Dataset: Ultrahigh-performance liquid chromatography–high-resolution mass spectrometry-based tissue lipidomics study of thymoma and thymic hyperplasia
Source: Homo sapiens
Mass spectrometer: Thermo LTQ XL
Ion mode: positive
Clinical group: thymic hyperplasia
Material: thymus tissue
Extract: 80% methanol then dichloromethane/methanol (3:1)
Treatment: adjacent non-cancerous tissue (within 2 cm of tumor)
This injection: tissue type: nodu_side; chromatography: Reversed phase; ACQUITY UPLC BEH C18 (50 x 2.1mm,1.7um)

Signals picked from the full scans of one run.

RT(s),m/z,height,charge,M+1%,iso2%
1005,901.763,3.7e4,1,49,-
1005,875.866,3.3e4,1,40,-
1005,875.724,2.8e4,-,-,-
1005,200.152,2.5e4,-,-,-
1005,849.733,2.2e4,-,-,-
1005,212.196,1.4e4,-,-,-
1005,241.524,7.0e3,-,-,-
1005,315.459,6.7e3,-,-,-
1005,229.199,6.1e3,-,-,-
1006,283.742,4.7e4,-,-,-
1006,877.823,3.6e4,-,-,-
1006,903.841,3.5e4,-,-,-
1006,218.700,3.0e4,-,-,-
1006,875.918,1.8e4,-,-,-
1006,225.203,1.8e4,2,30,-
1006,918.810,1.7e4,1,44,-
1006,218.950,1.6e4,-,-,-
1006,901.861,1.6e4,1,77,-
1006,944.826,1.2e4,1,63,-
1006,225.454,1.0e4,-,-,-
1006,383.335,7.9e3,-,-,-
1006,426.321,6.5e3,-,-,-
1006,284.034,6.0e3,-,-,-
1006,320.975,5.1e3,-,-,-
1007,869.700,4.1e4,1,58,16
1007,905.824,3.5e4,-,-,-
1007,200.157,2.4e4,-,-,-
1007,852.795,2.2e4,-,-,-
1007,429.369,1.9e4,-,-,-
1007,875.681,1.3e4,-,-,-
1007,242.175,7.6e3,-,-,-
1007,218.825,6.1e3,-,-,-
1007,829.715,5.9e3,-,-,-
1007,331.340,5.6e3,-,-,-
1008,875.857,2.3e4,-,-,-
1008,874.655,2.1e4,1,67,-
1008,900.900,1.7e4,1,54,-
1008,902.765,1.6e4,-,-,-
1008,874.599,1.4e4,3,136,-
1008,198.202,9.1e3,-,-,-
1008,872.748,8.7e3,-,-,-
1008,575.466,8.1e3,-,-,-
1008,221.916,6.3e3,-,-,-
1008,793.119,5.8e3,-,-,-
1008,339.338,5.7e3,-,-,-
1008,460.269,5.7e3,-,-,-
1009,874.712,3.3e4,-,-,-
1009,848.730,3.2e4,-,-,-
1009,906.780,9.5e3,-,-,-
1009,900.665,9.3e3,-,-,-
1009,241.520,6.2e3,-,-,-
1009,283.548,5.8e3,-,-,-
1010,103.205,3.7e4,-,-,-
1010,200.153,2.6e4,-,-,-
1010,452.384,2.4e4,-,-,-
1010,368.425,9.7e3,-,-,-
1010,315.453,7.8e3,-,-,-
1010,283.839,4.6e3,-,-,-
1011,954.846,2.8e4,1,80,-
1011,103.316,1.4e4,-,-,-
1011,843.683,1.0e4,1,72,-
1011,283.283,9.3e3,-,-,-
1011,267.982,5.8e3,-,-,-
1011,172.133,5.2e3,-,-,-
1012,901.765,1.8e4,-,-,-
1012,942.844,1.2e4,-,-,-
1012,287.074,8.2e3,-,-,-
1012,601.485,6.5e3,-,-,-
1012,932.774,6.3e3,-,-,-
1012,819.727,5.7e3,-,-,-
1012,200.236,4.6e3,-,-,-
1013,828.712,1.2e4,-,-,-
1013,275.278,6.4e3,-,-,-
1013,979.852,5.9e3,-,-,-
1013,874.657,7.8e3,3,92,-
1013,338.320,7.5e3,-,-,-
1014,916.831,3.7e4,-,-,-
1014,914.815,3.0e4,1,55,-
1014,198.283,2.7e4,-,-,-
1014,867.741,9.1e3,-,-,-
1014,116.107,6.3e3,-,-,-
1014,904.744,6.3e3,-,-,-
1014,134.987,6.1e3,-,-,-
1014,931.771,5.8e3,-,-,-
1014,903.749,5.6e3,-,-,-
1014,1045.851,5.4e3,-,-,-
1014,328.284,5.2e3,-,-,-
1014,339.333,4.8e3,-,-,-
1014,166.086,3.6e3,-,-,-
1015,893.756,5.3e3,-,-,-
1015,790.671,4.5e3,-,-,-
1015,894.703,4.1e3,-,-,-
1015,466.399,3.4e3,-,-,-
1016,385.341,6.6e3,-,-,-
1016,180.102,3.9e3,-,-,-
1017,384.330,9.6e3,-,-,-
1017,423.306,5.2e3,-,-,-
1017,868.747,4.3e3,-,-,-
1018,265.196,8.5e3,-,-,-
1018,642.602,6.4e3,-,-,-
1018,434.323,5.8e3,-,-,-
1018,486.469,5.5e3,-,-,-
1018,161.071,4.9e3,-,-,-
1018,764.572,4.3e3,-,-,-
1018,283.451,3.3e3,-,-,-
1020,384.337,2.9e4,-,-,-
1021,384.371,1.1e4,-,-,-
1021,1047.867,9.4e3,-,-,-
1021,903.946,6.4e3,-,-,-
1022,100.650,4.0e4,-,-,-
1022,384.358,2.8e4,-,-,-
1022,877.888,2.0e4,-,-,-
1022,428.384,1.3e4,-,-,-
1022,429.392,1.2e4,-,-,-
1022,219.454,1.1e4,-,-,-
1022,103.540,1.1e4,-,-,-
1022,225.958,9.9e3,-,-,-
1022,960.895,8.5e3,-,-,-
1022,200.160,5.7e3,-,-,-
1022,152.070,4.8e3,-,-,-
1022,222.420,3.8e3,-,-,-
1023,877.754,3.2e4,1,21,-
1023,903.793,3.0e4,-,-,-
1023,219.204,2.0e4,-,-,-
1023,944.861,1.6e4,1,56,-
1023,933.854,1.5e4,-,-,-
1023,225.707,1.5e4,2,30,-
1023,966.090,1.2e4,-,-,-
1023,338.326,1.0e4,-,-,-
1023,385.339,9.6e3,-,-,-
1023,603.484,7.6e3,-,-,-
1023,339.335,6.8e3,-,-,-
1023,283.937,3.4e3,-,-,-
1024,198.285,4.1e4,-,-,-
1024,103.429,3.7e4,-,-,-
1024,200.154,2.0e4,-,-,-
1024,876.907,1.7e4,-,-,-
1024,871.715,1.5e4,1,63,-
1024,876.669,1.3e4,1,81,-
1024,800.602,1.2e4,-,-,-
1024,902.938,1.0e4,-,-,-
1024,876.971,8.6e3,-,-,-
1024,618.298,8.1e3,-,-,-
1024,577.467,8.1e3,-,-,-
1024,877.031,6.7e3,-,-,-
1024,307.055,6.2e3,-,-,-
1024,315.461,6.2e3,-,-,-
1024,603.507,6.2e3,-,-,-
1024,793.133,5.5e3,-,-,-
1024,212.699,5.3e3,-,-,-
1024,429.340,5.0e3,-,-,-
1024,921.827,4.7e3,-,-,-
1024,910.781,4.6e3,-,-,-
1024,265.008,3.0e3,-,-,-
1024,876.881,2.7e4,1,50,25
1024,905.857,2.5e4,-,-,-
1024,902.898,1.8e4,1,46,-
1024,850.753,1.4e4,-,-,-
1024,902.928,1.2e4,1,54,-
1024,946.841,1.2e4,1,60,-
1024,1048.871,1.1e4,-,-,-
1024,577.484,8.8e3,-,-,-
1024,577.454,4.8e3,-,-,-
1024,250.972,4.4e3,-,-,-
1024,256.176,3.8e3,-,-,-
1024,158.118,3.4e3,-,-,-
1025,933.866,1.6e4,-,-,-
1025,918.820,6.9e3,-,-,-
1025,944.836,6.6e3,-,-,-
1025,283.839,5.9e3,-,-,-
1025,896.727,5.8e3,-,-,-
1025,466.399,4.0e3,-,-,-
1026,855.741,3.1e4,1,61,23
1026,956.863,2.6e4,1,48,-
1026,903.876,1.6e4,1,64,-
1026,121.120,1.5e4,-,-,-
1026,920.826,8.8e3,-,-,-
1026,933.785,4.8e3,-,-,-
1027,663.453,8.7e3,-,-,-
1027,980.862,7.5e3,1,69,-
1027,460.268,4.6e3,-,-,-
1027,1142.298,3.8e3,-,-,-
1028,921.728,7.3e3,-,-,-
1028,125.986,6.2e3,-,-,-
1029,876.859,1.9e4,-,-,-
1029,917.834,1.7e4,-,-,-
1029,200.150,1.5e4,-,-,-
1029,834.790,7.4e3,-,-,-
1029,242.175,5.5e3,-,-,-
1029,385.360,5.4e3,-,-,-
1029,118.122,4.3e3,-,-,-
1029,312.016,3.4e3,-,-,-
1030,899.738,1.5e4,-,-,-
1030,808.776,3.9e3,-,-,-
1030,200.102,3.4e3,-,-,-
1030,362.151,3.4e3,-,-,-
1031,838.785,4.0e4,1,54,25
1031,918.846,1.9e4,1,72,-
1031,895.770,4.8e3,-,-,-
1031,765.576,3.0e3,-,-,-
